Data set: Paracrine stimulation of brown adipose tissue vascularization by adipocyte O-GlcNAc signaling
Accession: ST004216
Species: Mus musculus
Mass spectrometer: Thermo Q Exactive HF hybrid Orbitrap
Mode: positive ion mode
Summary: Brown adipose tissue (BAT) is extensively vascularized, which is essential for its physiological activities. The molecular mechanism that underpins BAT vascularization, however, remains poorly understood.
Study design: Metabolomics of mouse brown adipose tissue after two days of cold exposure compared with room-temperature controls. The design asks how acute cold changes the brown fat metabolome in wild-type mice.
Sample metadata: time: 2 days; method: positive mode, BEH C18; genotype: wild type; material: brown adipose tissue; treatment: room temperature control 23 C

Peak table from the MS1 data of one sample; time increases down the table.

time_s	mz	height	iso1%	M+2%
532	317.208	1.6e6	20	-
532	290.269	1.2e6	-	-
532	252.196	4.8e5	-	-
532	335.189	4.6e5	-	-
532	219.211	4.1e5	-	-
532	540.367	3.1e5	-	-
533	304.248	4.9e6	16	-
533	111.117	3.6e6	10	-
533	358.368	3.5e6	23	-
533	287.222	2.4e6	16	-
533	332.279	9.6e5	19	-
533	214.217	9.3e5	-	-
533	516.309	4.8e5	-	-
533	227.201	4.5e5	-	-
534	179.023	3.5e5	-	-
534	96.972	3.4e5	-	-
534	313.237	3.1e5	-	-
534	297.204	1.7e6	16	-
534	125.986	1.5e6	-	-
534	275.222	7.8e5	-	-
534	257.211	4.9e5	-	-
535	145.035	3.5e5	-	-
535	314.342	5.7e5	-	-
535	288.253	3.2e5	-	-
536	403.233	4.2e6	21	-
536	425.215	3.6e6	19	-
536	269.211	2.5e6	16	-
536	291.193	2.3e6	17	-
536	161.012	2.2e6	-	-
536	251.201	9.5e5	-	-
536	253.216	9.3e5	18	-
536	293.208	9.1e5	-	-
536	492.309	6.8e5	20	-
536	286.238	6.6e5	-	-
536	191.180	6.0e5	-	-
536	329.159	5.5e5	-	-
536	271.227	5.2e5	-	-
536	209.190	4.5e5	-	-
536	235.206	3.5e5	-	-
536	238.217	3.4e5	-	-
536	233.190	3.0e5	-	-
536	319.224	2.1e6	18	-
536	248.199	1.3e6	14	-
536	298.246	4.7e5	-	-
536	319.284	3.2e5	-	-
537	212.165	7.7e5	-	-
537	270.316	6.6e5	19	-
538	225.185	3.0e6	17	4
538	207.175	1.9e6	13	-
538	143.107	3.8e5	-	-
538	263.132	3.4e5	-	-
538	405.261	3.0e5	-	-
538	468.309	3.2e6	25	-
538	253.631	7.4e5	35	-
538	115.037	4.6e5	-	-
538	490.291	4.5e5	-	-
539	214.217	2.4e6	-	-
539	327.232	2.3e6	19	-
539	281.247	2.2e6	20	-
539	321.240	2.1e6	20	-
539	367.224	1.0e6	22	-
539	263.237	8.9e5	17	-
539	236.199	4.1e5	-	-
539	388.394	1.2e6	28	-
540	255.232	2.8e6	17	-
540	542.325	1.6e6	29	-
540	295.224	1.2e6	-	-
540	285.221	7.9e5	-	-
540	359.189	6.5e5	-	-
540	350.230	6.1e5	17	-
540	237.221	5.6e5	-	-
540	241.216	5.3e5	-	-
540	290.639	4.3e5	-	-
540	280.225	4.1e5	-	-
540	194.115	4.0e5	-	-
540	426.262	3.9e5	-	-
540	290.269	3.6e5	-	-
541	518.325	1.1e6	-	-
541	144.981	3.9e5	-	-
541	276.232	2.4e6	21	-
541	119.019	1.0e6	-	-
541	249.185	4.1e5	-	-
541	287.132	3.7e5	-	-
541	278.639	3.2e5	-	-
542	500.278	2.7e6	26	-
542	297.242	2.3e6	-	-
542	299.186	1.7e6	-	-
542	325.162	1.4e6	-	-
542	320.207	1.0e6	-	-
542	317.196	6.5e5	-	-
542	331.212	6.0e5	-	-
542	314.269	5.6e5	21	-
542	156.139	5.5e5	-	-
542	343.332	5.3e5	-	-
542	210.149	3.7e5	-	-
542	336.230	3.6e5	-	-
542	285.170	3.2e5	-	-
542	291.232	2.9e5	-	-
542	212.165	1.8e6	22	-
542	182.154	1.7e6	12	-
542	226.180	1.2e6	13	-
542	250.141	1.2e6	12	-
542	299.258	8.7e5	21	-
542	269.616	6.5e5	-	-
542	177.007	6.0e5	-	-
542	476.278	4.9e5	29	-
542	204.136	3.4e5	-	-
542	205.144	3.3e5	-	-
543	267.193	1.4e6	15	-
543	227.201	7.6e5	-	-
543	255.193	5.1e5	-	-
543	197.152	4.5e5	-	-
543	209.190	3.2e5	-	-
544	99.935	4.6e5	-	-
545	329.247	3.0e5	-	-
545	490.291	4.2e6	22	-
545	253.631	3.1e6	26	-
545	308.295	9.9e5	25	-
545	261.618	6.6e5	34	-
545	282.131	6.3e5	-	-
545	348.287	4.2e5	-	-
545	261.119	3.6e5	-	-
545	283.206	3.4e5	-	-
545	263.132	3.3e5	-	-
546	290.639	2.6e6	34	-
546	564.306	2.4e6	33	-
546	315.232	2.1e6	22	-
546	305.247	1.9e6	18	-
546	172.133	1.6e6	-	-
546	266.639	1.5e6	33	-
546	516.307	1.4e6	26	-
546	104.107	1.3e6	-	-
546	355.224	1.1e6	-	-
546	262.637	9.9e5	-	-
546	298.625	8.8e5	32	-
546	194.115	7.0e5	-	-
546	353.266	6.2e5	-	-
546	298.127	5.7e5	-	-
546	345.240	5.5e5	-	-
546	274.625	5.2e5	22	-
546	282.650	5.2e5	-	-
546	299.625	4.8e5	35	-
546	214.217	4.7e5	-	-
546	258.650	4.2e5	-	-
546	269.248	3.7e5	-	-
546	274.127	3.5e5	-	-
546	275.626	3.4e5	-	-
546	398.233	3.0e5	-	-
546	228.232	1.1e6	-	-
546	175.988	3.6e5	-	-
547	452.277	4.5e6	22	-
547	426.262	2.1e6	22	-
547	278.639	2.1e6	29	-
547	540.307	1.9e6	25	-
547	522.260	1.4e6	29	-
547	276.232	1.0e6	-	-
547	245.616	8.5e5	-	-
547	261.627	8.0e5	32	-
547	277.103	7.7e5	-	-
547	270.650	5.3e5	32	-
547	287.625	4.4e5	32	-
547	474.260	4.3e5	-	-
547	253.602	3.1e5	-	-
547	311.258	3.0e5	-	-
547	269.616	3.5e6	23	-
547	277.602	1.2e6	23	-
547	286.625	6.5e5	25	-
547	278.602	4.6e5	-	-
547	286.127	4.6e5	-	-
548	150.113	3.9e6	7	-
548	476.278	3.4e6	26	-
548	299.258	1.3e6	22	-
548	313.274	8.6e5	23	-
548	257.616	7.5e5	23	-
548	524.278	4.5e5	-	-
548	303.232	3.4e5	-	-
548	498.260	3.2e5	-	-
549	316.285	5.4e5	-	-
549	614.330	4.9e5	36	-
549	506.325	3.3e5	-	-
549	106.086	1.3e6	-	-
549	172.095	1.1e6	-	-
549	173.079	4.1e5	-	-
550	235.206	1.1e6	22	-
550	239.201	9.1e5	-	-
550	221.190	4.2e5	-	-
550	277.147	3.6e5	-	-
550	293.120	3.5e5	-	-
550	304.261	3.2e5	-	-
550	297.290	3.0e5	-	-
550	688.346	8.6e5	-	-
550	185.115	6.3e5	-	-
550	253.216	5.2e5	-	-
550	217.105	4.5e5	-	-
550	140.068	3.9e5	-	-
550	217.195	3.3e5	-	-
550	205.195	2.9e5	-	-
551	271.158	1.1e6	-	-
551	257.143	7.9e5	-	-
551	239.132	7.7e5	-	-
551	323.255	6.1e5	-	-
551	262.214	6.1e5	-	-
551	285.137	4.7e5	-	-
551	286.134	4.7e5	-	-
551	296.131	4.7e5	-	-
551	287.207	4.0e5	-	-
551	328.157	4.0e5	-	-
551	287.130	3.8e5	-	-
551	169.120	3.5e5	-	-
551	255.232	1.3e6	20	-
551	104.107	1.2e6	-	-
551	295.225	4.5e5	-	-
551	285.206	3.7e5	-	-
551	237.221	3.6e5	-	-
552	274.625	3.8e6	28	-
552	274.127	2.5e6	-	-
552	275.625	1.8e6	27	-
552	258.650	1.3e6	27	-
552	275.644	1.1e6	29	-
552	513.298	9.4e5	44	-
552	267.656	7.9e5	-	-
552	276.623	7.4e5	-	-
552	304.665	4.5e5	-	-
552	123.579	4.4e5	-	-
552	532.281	3.8e5	-	-
552	640.346	3.5e5	-	-
552	312.663	3.3e5	-	-
552	123.581	3.0e5	-	-
553	293.248	2.6e6	20	-
553	590.322	2.0e6	-	-
553	333.240	8.0e5	-	-
553	163.988	4.9e5	-	-
553	163.133	3.3e5	-	-
553	245.616	4.1e6	24	-
553	474.260	3.0e6	21	-
553	303.647	2.5e6	-	-
553	293.209	1.6e6	13	-
553	253.602	1.6e6	34	-
553	271.227	1.5e6	-	-
553	253.104	1.1e6	-	-
553	237.627	7.3e5	-	-
553	311.135	5.5e5	-	-
553	295.658	5.5e5	-	-
553	211.206	5.1e5	-	-
553	254.602	4.9e5	-	-
553	254.621	4.3e5	-	-
553	251.047	3.2e5	-	-
554	291.647	1.7e6	-	-
554	566.322	1.2e6	24	-
554	391.342	5.2e5	24	-
554	299.633	4.6e5	-	-
554	300.633	3.8e5	-	-
554	269.248	3.6e5	-	-
554	250.214	4.7e6	15	-
554	548.276	3.4e6	29	-
554	184.073	1.7e6	-	-
554	290.609	1.6e6	-	-
554	274.635	1.1e6	-	-
554	294.243	8.0e5	22	-
554	291.610	6.4e5	-	-
554	98.984	6.4e5	-	-
554	385.274	5.5e5	-	-
554	272.657	4.6e5	-	-
554	223.064	4.3e5	-	-
554	237.079	4.1e5	-	-
555	287.135	3.4e6	-	-
555	271.658	3.4e6	31	-
555	288.633	3.1e6	30	-
555	109.101	2.5e6	9	-
555	539.314	1.3e6	72	-
555	289.631	1.3e6	29	-
555	1039.674	1.1e6	-	-
555	130.083	1.0e6	-	-
555	290.111	9.5e5	-	-
555	251.201	8.8e5	-	-
555	130.085	7.0e5	-	-
555	547.301	6.4e5	44	-
555	125.000	5.5e5	-	-
555	548.301	4.6e5	-	-
555	531.325	4.0e5	-	-
555	371.636	3.9e5	-	-
555	281.643	3.4e5	-	-
555	688.345	4.8e6	32	10
555	352.246	2.9e6	17	-
555	270.624	2.9e6	26	-
555	524.276	1.7e6	34	-
555	170.118	1.4e6	-	-
555	155.107	1.4e6	-	-
555	363.650	1.2e6	32	-
555	186.149	1.1e6	-	-
555	278.610	1.1e6	-	-
555	278.111	7.5e5	-	-
555	153.091	5.4e5	-	-
555	316.285	5.1e5	-	-
555	530.291	4.9e5	-	-
555	710.328	4.2e5	-	-
555	361.274	3.9e5	-	-
555	187.133	3.8e5	-	-
555	286.636	3.6e5	-	-
555	137.096	2.9e5	-	-
556	664.346	2.6e6	33	-
556	500.276	2.3e6	29	-
556	299.258	1.0e6	-	-
556	337.274	9.1e5	-	-
556	321.240	7.1e5	-	-
556	262.635	6.5e5	34	-
556	658.336	4.5e5	-	-
556	375.322	3.4e5	-	-
556	194.115	3.0e5	-	-
557	240.232	4.0e6	17	-
557	258.624	3.5e6	27	-
557	266.610	1.4e6	-	-
557	250.635	8.0e5	-	-
557	266.111	7.9e5	-	-
557	351.650	7.1e5	-	-
557	262.214	6.1e5	-	-
557	267.610	4.4e5	-	-
557	640.346	2.4e6	31	-
557	131.962	1.7e6	-	-
557	119.086	8.7e5	-	-
557	135.081	8.5e5	-	-
557	339.650	7.4e5	-	-
558	311.135	3.3e6	-	-
558	317.247	3.3e6	22	-
558	295.658	2.9e6	32	-
558	312.633	2.9e6	35	-
558	313.631	1.0e6	-	-
558	357.240	8.9e5	-	-
558	410.267	7.5e5	-	-
558	104.107	7.3e5	-	-
558	142.083	6.7e5	-	-
558	142.085	4.8e5	-	-
558	200.201	4.7e5	-	-
558	285.242	3.4e5	-	-
558	606.297	3.4e5	-	-
558	612.329	3.0e5	-	-
558	283.263	2.5e6	22	-
558	566.290	1.5e6	58	-
558	323.256	9.7e5	-	-
558	318.300	4.6e5	-	-
558	265.253	4.2e5	-	-
558	283.158	3.1e5	-	-
559	290.111	3.8e6	-	-
559	566.322	3.5e6	30	-
559	291.647	3.0e6	43	-
559	274.635	2.9e6	35	-
559	545.267	2.8e6	-	-
559	482.325	2.7e6	23	-
559	291.610	1.5e6	33	-
559	131.571	1.5e6	-	-
559	299.633	1.3e6	39	-
559	554.290	1.2e6	-	-
559	502.316	1.2e6	39	-
559	485.290	1.2e6	-	-
559	300.633	9.2e5	-	-
559	299.135	7.1e5	-	-
559	292.608	6.6e5	-	-
559	507.273	5.8e5	-	-
559	283.658	5.4e5	-	-
559	136.083	4.8e5	-	-
559	131.822	4.4e5	-	-
559	163.112	4.3e5	-	-
559	136.085	3.3e5	-	-
559	131.573	1.1e6	-	-
559	533.267	9.3e5	-	-
559	551.278	8.0e5	62	-
559	549.779	6.5e5	-	-
559	537.779	5.4e5	-	-
559	551.315	5.3e5	-	-
559	508.283	4.8e5	40	-
559	284.620	4.1e5	-	-
559	227.201	3.6e5	-	-
559	218.154	3.5e5	-	-
559	131.824	3.2e5	-	-
560	1045.628	2.0e6	65	-
560	435.301	7.9e5	-	-
560	1027.580	6.6e5	-	-
560	550.779	6.5e5	-	-
560	534.301	6.3e5	-	-
560	125.000	4.7e5	-	-
560	559.300	3.8e5	-	-
560	288.633	4.9e6	26	-
560	524.275	3.4e6	27	-
560	130.083	3.3e6	-	-
560	1021.627	2.9e6	40	-
560	270.624	2.5e6	28	-
560	130.085	2.5e6	-	-
560	547.301	2.3e6	63	-
560	188.128	2.3e6	10	-
560	548.301	1.7e6	46	-
560	288.652	1.3e6	24	-
560	538.277	1.1e6	44	-
560	184.074	9.4e5	-	-
560	130.334	8.8e5	-	-
560	521.363	7.7e5	-	-
560	130.336	7.2e5	-	-
560	286.636	5.4e5	-	-
560	125.572	4.6e5	-	-
560	522.803	4.5e5	-	-
560	125.573	3.9e5	-	-
